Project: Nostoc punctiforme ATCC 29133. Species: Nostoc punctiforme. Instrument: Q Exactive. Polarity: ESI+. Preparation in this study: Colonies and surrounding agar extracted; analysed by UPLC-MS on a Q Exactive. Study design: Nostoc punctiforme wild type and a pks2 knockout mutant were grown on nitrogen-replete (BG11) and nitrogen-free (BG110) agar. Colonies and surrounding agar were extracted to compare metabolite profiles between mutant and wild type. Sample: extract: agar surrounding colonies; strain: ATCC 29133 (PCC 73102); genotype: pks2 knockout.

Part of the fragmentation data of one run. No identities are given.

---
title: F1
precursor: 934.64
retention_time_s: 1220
mz: [732.4141,731.4122,681.3425,676.3531,675.3492,657.3420,620.2907,619.2881,583.3621,581.2348,564.2269,563.2243,528.3019,527.2980,472.2393,471.2355,416.1765,415.1732]
I: [108,167,140,110,239,295,103,257,108,284,132,381,244,852,207,839,221,1000]

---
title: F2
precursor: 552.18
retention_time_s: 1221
mz: [550.6262,469.2043,468.2061,467.2029,355.0781]
I: [437,54,301,1000,121]

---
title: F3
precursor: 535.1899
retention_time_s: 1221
mz: [468.2060,467.2030,355.0779,299.0603]
I: [258,1000,121,65]

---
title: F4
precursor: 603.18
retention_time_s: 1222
mz: [468.2059,467.2029,355.0779,109.1011]
I: [254,1000,122,41]

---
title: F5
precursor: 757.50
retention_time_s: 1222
mz: [564.5051,563.5002,468.2065,467.2029,195.0020]
I: [45,112,83,250,1000]

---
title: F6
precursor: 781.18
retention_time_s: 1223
mz: [781.1833,779.4727,501.2378,469.2040,467.2002,362.0238,361.0253,358.0647,357.0667,356.0684,355.0689,301.0587,299.0580,286.0105,253.1209,198.9734,112.8492,91.0575]
I: [1000,11,10,11,31,10,15,49,49,35,40,11,11,10,9,31,9,16]

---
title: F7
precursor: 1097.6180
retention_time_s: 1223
mz: [1097.6176,1095.6044,936.5666,935.5602,845.4116,844.3984,843.3936,820.3964,819.3942,817.3763,773.5138,574.4908,467.2011,337.2724,312.2599,311.2569,145.0486,92.0393]
I: [1000,14,10,24,12,17,45,39,126,14,15,12,21,11,13,23,5,11]

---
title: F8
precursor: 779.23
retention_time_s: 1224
mz: [500.2377,431.0848,361.0254,360.0263,359.0258,358.0657,357.0664,356.0690,355.0682,301.0572,300.0613,299.0595,285.0081,223.0628,198.9738,167.0544,91.0575,73.0471]
I: [252,165,353,373,471,200,720,710,1000,263,309,550,224,384,159,224,433,185]

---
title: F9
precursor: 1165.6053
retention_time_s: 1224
mz: [1099.6295,1098.6213,1097.6174,843.3931,819.3943,623.1754,468.2057,467.2027]
I: [223,649,1000,44,104,42,58,282]

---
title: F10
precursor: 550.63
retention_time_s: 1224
mz: [550.6257,468.2056,467.2026,355.0777,107.9667]
I: [532,80,1000,119,44]

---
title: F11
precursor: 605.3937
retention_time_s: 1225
mz: [605.3934,603.5345,603.4429,547.2649,514.3353,513.3314,500.3193,499.3156,469.2024,468.2086,467.2025,407.2520,149.0928,92.0394]
I: [1000,10,8,60,80,194,35,107,23,44,89,8,8,29]

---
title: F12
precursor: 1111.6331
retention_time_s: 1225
mz: [1111.6331,1109.6218,941.6020,940.5884,939.5898,859.4261,858.4088,857.4095,834.4122,833.4094,832.3927,831.3942,773.5177,772.5030,771.4993,523.1636,468.2090,467.2030]
I: [1000,53,10,17,14,14,22,46,41,125,18,35,15,10,11,9,9,56]

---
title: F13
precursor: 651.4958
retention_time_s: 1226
mz: [651.5004,621.2692,594.2808,593.2763,579.2581,535.2686,467.2044,398.2761,397.2727,328.1982,327.1947,277.2128,243.9407,226.9505,158.9633,107.9669]
I: [460,41,70,41,138,49,63,192,812,165,1000,51,133,205,52,66]

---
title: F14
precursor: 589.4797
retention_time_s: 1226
mz: [589.4883,587.4757,572.4707,571.4692,335.2567,312.2599,311.2566,261.2201,149.1319,135.1163,123.1167,121.1010,109.1012,97.1012,95.0857,83.0858,81.0702,67.0547]
I: [1000,153,107,213,328,117,696,313,122,158,146,164,245,171,289,156,220,135]

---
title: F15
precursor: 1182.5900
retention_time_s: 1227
mz: [1114.6417,1113.6416,1112.6381,1099.6312,1098.6210,1097.6179,819.3941,467.2028]
I: [50,105,105,166,621,1000,59,166]

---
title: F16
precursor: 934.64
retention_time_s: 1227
mz: [731.4094,681.3405,676.3514,675.3508,657.3432,620.2878,619.2891,583.3601,581.2347,564.2280,563.2241,528.3016,527.2974,472.2379,471.2353,416.1773,415.1731,259.1679]
I: [208,200,109,253,492,118,249,139,320,134,373,257,915,185,740,182,1000,174]

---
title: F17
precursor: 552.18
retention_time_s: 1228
mz: [550.6259,469.2041,468.2060,467.2028,355.0781]
I: [586,65,296,1000,123]

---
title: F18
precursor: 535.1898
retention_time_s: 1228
mz: [468.2061,467.2029,355.0780,299.0604]
I: [234,1000,135,66]

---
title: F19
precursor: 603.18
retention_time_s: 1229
mz: [468.2063,467.2028,355.0777,109.1011]
I: [280,1000,126,52]

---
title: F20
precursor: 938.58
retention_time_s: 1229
mz: [938.5778,936.5697,682.3446,659.3524,658.3454,657.3412,467.1994]
I: [496,1000,67,77,140,72,114]

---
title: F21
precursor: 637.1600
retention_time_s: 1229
mz: [468.2059,467.2027,355.0784,226.9504]
I: [240,1000,118,69]

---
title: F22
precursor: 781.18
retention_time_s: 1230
mz: [781.1835,779.4846,591.5309,537.2113,467.2054,363.0244,361.0233,358.0674,357.0676,356.0682,285.0066,225.0595,198.9734,189.8625,164.1707,127.0385,91.0574,85.9522]
I: [1000,15,41,12,21,11,19,21,41,36,13,11,39,10,9,9,17,8]

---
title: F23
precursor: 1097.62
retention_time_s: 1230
mz: [1097.6182,1095.6061,936.5667,935.5659,845.4103,844.4008,843.3947,820.3979,819.3941,817.3790,773.5162,574.4886,467.2025,338.2770,337.2730,312.2612,311.2553,92.0391]
I: [1000,11,14,16,15,19,45,39,133,16,13,18,19,5,12,15,18,11]

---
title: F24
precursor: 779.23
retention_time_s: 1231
mz: [500.2361,468.2106,467.2017,361.0244,360.0278,359.0259,358.0676,357.0656,356.0682,355.0677,301.0572,300.0611,299.0601,285.0082,223.0629,198.9735,167.0545,91.0575]
I: [324,227,198,352,386,539,159,676,667,1000,263,291,590,249,302,338,269,414]

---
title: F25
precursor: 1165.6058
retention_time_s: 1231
mz: [1099.6305,1098.6216,1097.6174,820.4019,819.3918,623.1744,468.2053,467.2030]
I: [214,682,1000,41,107,60,55,196]

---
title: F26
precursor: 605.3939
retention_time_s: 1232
mz: [605.3932,603.5365,514.3360,513.3316,500.3203,499.3151,469.1977,468.2070,467.2022,401.2457,150.1001,92.0390]
I: [1000,8,55,176,41,101,20,58,101,8,11,25]

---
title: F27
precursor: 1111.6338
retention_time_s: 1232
mz: [1111.6333,1109.6143,859.4197,858.4093,857.4091,834.4128,833.4091,832.4008,831.3937,773.5135,772.5029,771.4993,467.2026,311.2573]
I: [1000,31,12,18,43,41,114,11,25,19,7,10,33,8]

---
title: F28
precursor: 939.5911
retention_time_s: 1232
mz: [939.5902,937.5730,771.4979,661.4026,659.3498,468.2042,467.2029]
I: [1000,281,91,17,22,18,88]

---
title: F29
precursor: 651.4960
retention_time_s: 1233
mz: [651.4984,621.2690,594.2800,593.2739,583.4539,579.2573,535.2659,467.2017,398.2762,397.2728,347.2895,328.1978,327.1948,277.2117,243.9402,226.9505,158.9635,107.9668]
I: [501,108,160,96,65,328,134,64,198,887,44,164,1000,58,127,261,63,82]

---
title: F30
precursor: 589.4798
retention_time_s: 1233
mz: [589.4868,587.4697,571.4700,335.2564,312.2604,311.2566,261.2201,149.1317,135.1163,123.1165,121.1010,109.1011,97.1012,95.0857,83.0858,81.0702,69.0704,67.0547]
I: [975,240,323,517,176,1000,471,182,244,225,248,377,214,423,246,375,148,202]

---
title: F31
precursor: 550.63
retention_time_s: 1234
mz: [550.6260,468.2059,467.2028,355.0777,243.9410,107.9667]
I: [747,73,1000,105,43,47]

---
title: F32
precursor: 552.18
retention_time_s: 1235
mz: [550.6260,469.2050,468.2062,467.2029,355.0782]
I: [695,58,294,1000,125]

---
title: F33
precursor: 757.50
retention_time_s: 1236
mz: [564.5055,563.5010,468.2045,467.2030,195.0021]
I: [45,110,63,197,1000]

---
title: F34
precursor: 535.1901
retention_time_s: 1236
mz: [468.2057,467.2028,355.0781,299.0604,239.1478,133.0854,89.0599,73.0288]
I: [267,1000,137,80,59,67,71,50]

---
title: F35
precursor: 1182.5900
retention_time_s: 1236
mz: [1114.6484,1113.6406,1112.6384,1099.6313,1098.6226,1097.6190,819.3951,467.2026]
I: [102,181,177,208,674,1000,53,136]

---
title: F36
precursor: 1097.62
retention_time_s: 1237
mz: [1097.6188,1095.5970,936.5670,935.5698,845.4111,844.3983,843.3915,820.3976,819.3940,817.3824,773.5140,574.4899,467.2016,338.2770,337.2735,312.2615,311.2581,145.0490]
I: [1000,9,10,18,11,17,37,39,134,14,9,16,16,9,14,13,21,6]

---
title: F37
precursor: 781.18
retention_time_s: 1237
mz: [781.1843,779.4788,681.0193,597.4839,592.5378,591.5310,590.5238,469.2102,468.2041,467.2025,357.0676,356.0676,355.0699,303.0577,299.0581,198.9734,92.0466,91.0574]
I: [1000,48,12,15,36,77,14,10,13,67,44,19,12,10,13,92,28,14]

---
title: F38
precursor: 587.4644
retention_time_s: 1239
mz: [587.4696,585.4712,571.4682,569.4559,335.2568,311.2570,309.2407,261.2203,149.1319,135.1165,123.1167,121.1009,109.1013,97.1012,95.0857,83.0858,81.0702,67.0547]
I: [1000,249,173,279,422,468,315,337,179,234,239,221,337,153,376,197,295,164]

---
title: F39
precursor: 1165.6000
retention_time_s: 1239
mz: [1099.6287,1098.6216,1097.6183,883.3866,843.3974,819.3956,623.1728,605.1619,467.2029]
I: [221,648,1000,42,48,107,58,43,117]

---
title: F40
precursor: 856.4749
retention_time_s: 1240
mz: [772.5010,771.4982,519.2914,493.2749,467.2029,226.9504,217.1030]
I: [540,1000,53,141,219,56,55]

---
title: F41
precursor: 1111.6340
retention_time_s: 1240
mz: [1111.6338,1109.6184,859.4241,858.4155,857.4091,834.4141,833.4094,832.3948,831.4008,774.5196,773.5146,772.5035,771.4990,523.1619,467.2029,311.2565]
I: [1000,19,10,18,50,53,136,7,23,6,19,6,12,6,18,9]

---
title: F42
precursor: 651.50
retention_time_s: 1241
mz: [651.4984,621.2682,594.2806,593.2731,583.4511,579.2576,535.2681,480.2507,398.2757,397.2729,347.2909,328.1980,327.1948,277.2127,243.9406,226.9505,158.9635,107.9668]
I: [433,212,353,299,116,694,241,50,203,880,47,180,1000,54,154,299,61,53]

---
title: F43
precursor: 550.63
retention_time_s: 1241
mz: [550.6260,468.2059,467.2029,355.0778,243.9401,107.9667]
I: [875,78,1000,114,64,76]

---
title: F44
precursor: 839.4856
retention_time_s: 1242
mz: [773.5007,772.5015,771.4981,519.2900,494.2796,493.2751,467.2033,226.9504]
I: [49,482,1000,59,44,151,222,86]

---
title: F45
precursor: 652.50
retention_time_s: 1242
mz: [652.5019,622.2731,621.2675,595.2847,594.2801,593.2725,583.4525,580.2598,579.2576,536.2712,535.2681,480.2502,398.2762,397.2729,328.1983,327.1947,243.9407,226.9503]
I: [177,110,335,156,458,243,84,290,1000,103,366,108,181,626,162,717,107,217]

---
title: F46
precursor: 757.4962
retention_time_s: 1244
mz: [564.5013,563.5010,468.2061,467.2028,195.0021]
I: [52,107,51,164,1000]

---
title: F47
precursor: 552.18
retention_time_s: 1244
mz: [550.6262,469.2039,468.2058,467.2029,355.0778,107.9669]
I: [912,66,336,1000,129,51]

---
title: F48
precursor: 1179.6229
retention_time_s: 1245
mz: [1113.6405,1112.6367,1111.6338,857.4108,833.4087,467.2025]
I: [109,668,1000,48,87,68]

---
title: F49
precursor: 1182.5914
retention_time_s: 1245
mz: [1115.6509,1114.6479,1113.6431,1112.6371,1099.6320,1098.6208,1097.6172,819.3929,467.2025]
I: [64,138,325,333,187,602,1000,60,106]

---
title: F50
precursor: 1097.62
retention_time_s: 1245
mz: [1097.6184,1095.5947,936.5632,935.5663,845.4076,844.3986,843.3987,820.3973,819.3943,818.3781,817.3843,773.5125,574.4905,467.2040,337.2727,312.2611,311.2560,163.0598]
I: [1000,10,10,18,11,14,47,45,119,9,14,15,13,10,15,9,21,10]

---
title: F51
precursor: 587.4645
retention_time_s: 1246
mz: [587.4693,585.4707,569.4547,335.2566,311.2570,309.2412,261.2198,149.1321,147.1167,135.1166,123.1168,121.1010,109.1012,97.1013,95.0858,83.0858,81.0702,67.0547]
I: [1000,235,243,355,341,364,301,173,146,228,219,218,317,156,339,151,262,174]

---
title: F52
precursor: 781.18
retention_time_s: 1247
mz: [781.1846,779.4751,592.5331,591.5313,523.2437,501.2444,469.2110,468.2042,467.2030,335.2569,309.2411,226.9510,216.9845,206.0186,199.9775,198.9735,97.1013,92.0387]
I: [1000,238,118,266,26,28,30,53,175,27,56,51,31,53,24,510,26,39]

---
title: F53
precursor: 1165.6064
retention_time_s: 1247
mz: [1099.6304,1098.6212,1097.6179,843.3964,819.3934,623.1733,467.2025]
I: [205,651,1000,42,102,58,73]

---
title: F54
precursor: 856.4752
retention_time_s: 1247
mz: [772.5007,771.4977,519.2911,493.2749,467.2026,226.9499]
I: [530,1000,55,147,173,87]

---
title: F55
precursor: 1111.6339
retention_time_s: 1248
mz: [1111.6338,1109.6191,859.4178,858.4116,857.4094,834.4137,833.4097,831.3909,774.5154,773.5164,772.5056,771.5012,523.1612,467.2034,311.2571]
I: [1000,13,6,20,48,49,141,18,10,14,8,6,8,10,9]

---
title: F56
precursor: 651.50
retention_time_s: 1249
mz: [651.5009,621.2692,594.2805,593.2726,583.4543,579.2576,535.2690,480.2495,398.2761,397.2731,328.1981,327.1950,243.9406,226.9506,158.9629,107.9668,90.9767]
I: [412,183,295,164,66,543,213,55,209,861,176,1000,212,546,87,63,55]

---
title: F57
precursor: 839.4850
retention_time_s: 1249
mz: [773.5034,772.5011,771.4980,519.2910,493.2747,467.2027,226.9503]
I: [54,551,1000,54,134,194,123]

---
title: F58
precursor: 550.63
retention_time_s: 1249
mz: [550.6260,468.2070,467.2029,355.0780,243.9405,226.9504,175.9541,158.9635,107.9667]
I: [1000,64,931,104,121,42,39,56,101]

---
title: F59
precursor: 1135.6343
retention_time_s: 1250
mz: [1135.6346,953.7731,933.5580,858.4133,857.4108,797.5127,779.4731,772.5054,771.4999,493.2825,468.2088,467.2027,311.2570,226.9505]
I: [1000,10,82,93,223,15,15,12,35,9,16,115,33,11]

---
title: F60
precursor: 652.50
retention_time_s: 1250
mz: [652.4999,622.2679,621.2671,595.2847,594.2800,593.2731,580.2605,579.2576,535.2691,399.2751,398.2766,397.2728,328.1981,327.1947,243.9402,226.9504,158.9635,107.9668]
I: [224,65,277,109,386,171,210,734,267,65,214,798,181,1000,219,553,114,99]

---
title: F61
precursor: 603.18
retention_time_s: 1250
mz: [601.4633,468.2057,467.2029,407.8401,355.0787,311.0903,243.9411,226.9506,107.9664]
I: [47,253,1000,45,108,46,52,74,42]

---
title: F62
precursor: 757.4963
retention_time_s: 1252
mz: [564.5041,563.5012,468.2054,467.2028,195.0022]
I: [41,105,46,151,1000]

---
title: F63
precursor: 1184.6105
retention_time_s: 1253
mz: [1182.8948,1115.6504,1114.6519,1101.6364,1100.6354,1099.6306,1098.6207,1097.6185,819.3936,467.2019]
I: [46,86,140,51,596,1000,525,530,89,71]

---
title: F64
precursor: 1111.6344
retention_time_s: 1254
mz: [1111.6333,1109.6083,859.4266,858.4150,857.4108,834.4122,833.4093,832.3957,831.3972,774.5195,773.5127,771.4982,523.1608,467.2048,361.1086,311.2600,92.0389]
I: [1000,11,8,19,53,46,124,8,16,7,17,6,6,9,6,5,6]

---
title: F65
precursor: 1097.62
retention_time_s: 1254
mz: [1097.6172,935.5692,844.3929,843.3929,820.3968,819.3939,817.3747,773.5049,573.4865,467.2025,337.2721,312.2602,311.2557]
I: [1000,15,17,45,42,131,13,16,9,10,10,9,16]

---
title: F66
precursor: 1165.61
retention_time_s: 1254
mz: [1099.6302,1098.6217,1097.6182,843.3928,819.3929,623.1728,467.2024]
I: [229,649,1000,50,106,51,58]

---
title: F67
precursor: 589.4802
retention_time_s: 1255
mz: [587.4644,571.4692,335.2567,312.2601,311.2566,261.2201,243.2100,149.1320,137.1320,135.1165,123.1164,121.1010,109.1012,97.1012,95.0856,83.0858,81.0702,67.0546]
I: [227,325,530,178,1000,491,145,159,149,255,229,278,346,207,422,226,350,173]

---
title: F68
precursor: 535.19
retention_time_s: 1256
mz: [495.2993,468.2059,467.2028,355.0779,299.0604,256.0778,243.9404,239.1474,226.9507,158.9632,133.0854,107.9667,89.0599,73.0288]
I: [58,281,1000,130,56,122,48,58,81,54,75,66,69,42]

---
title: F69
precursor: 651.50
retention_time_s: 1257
mz: [651.5007,579.2565,398.2766,397.2729,347.2895,328.1981,327.1948,277.2117,243.9406,226.9505,175.9537,158.9634,107.9668,90.9768]
I: [374,46,165,684,51,137,789,45,434,1000,49,170,105,101]

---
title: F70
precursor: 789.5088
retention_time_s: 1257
mz: [789.5084,787.4808,742.4388,521.3058,510.2710,509.2716,495.2904,468.2066,467.2038,362.9261,311.9279,243.9405,226.9507,195.0023,158.9635,133.0855,107.9668,89.0600]
I: [1000,82,46,80,38,93,65,47,173,30,35,135,375,50,48,68,31,77]

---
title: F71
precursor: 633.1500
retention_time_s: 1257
mz: [633.1468,362.9234,243.9404,226.9502,158.9633,107.9666,90.9767]
I: [545,48,91,1000,169,61,75]

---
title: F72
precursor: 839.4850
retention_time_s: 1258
mz: [773.5062,772.5007,771.4985,753.5504,519.2904,494.2804,493.2749,467.2029,430.9120,362.9245,294.9383,243.9402,226.9505,158.9635,73.0290]
I: [54,522,1000,45,75,53,158,379,43,229,71,127,668,65,46]

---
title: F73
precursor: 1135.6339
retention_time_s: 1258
mz: [1135.6332,933.5500,858.4116,857.4096,797.5127,793.5004,780.4808,779.4797,771.5013,655.3232,467.2024,337.2722,335.2576,311.2590,226.9509]
I: [1000,93,77,186,14,8,10,33,8,8,80,8,11,12,13]

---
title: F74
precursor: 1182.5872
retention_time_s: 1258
mz: [1115.6523,1114.6483,1113.6439,1112.6388,1099.6321,1098.6215,1097.6187,834.4109,833.4094,819.3961,467.2040]
I: [148,380,730,586,225,683,1000,76,72,57,61]
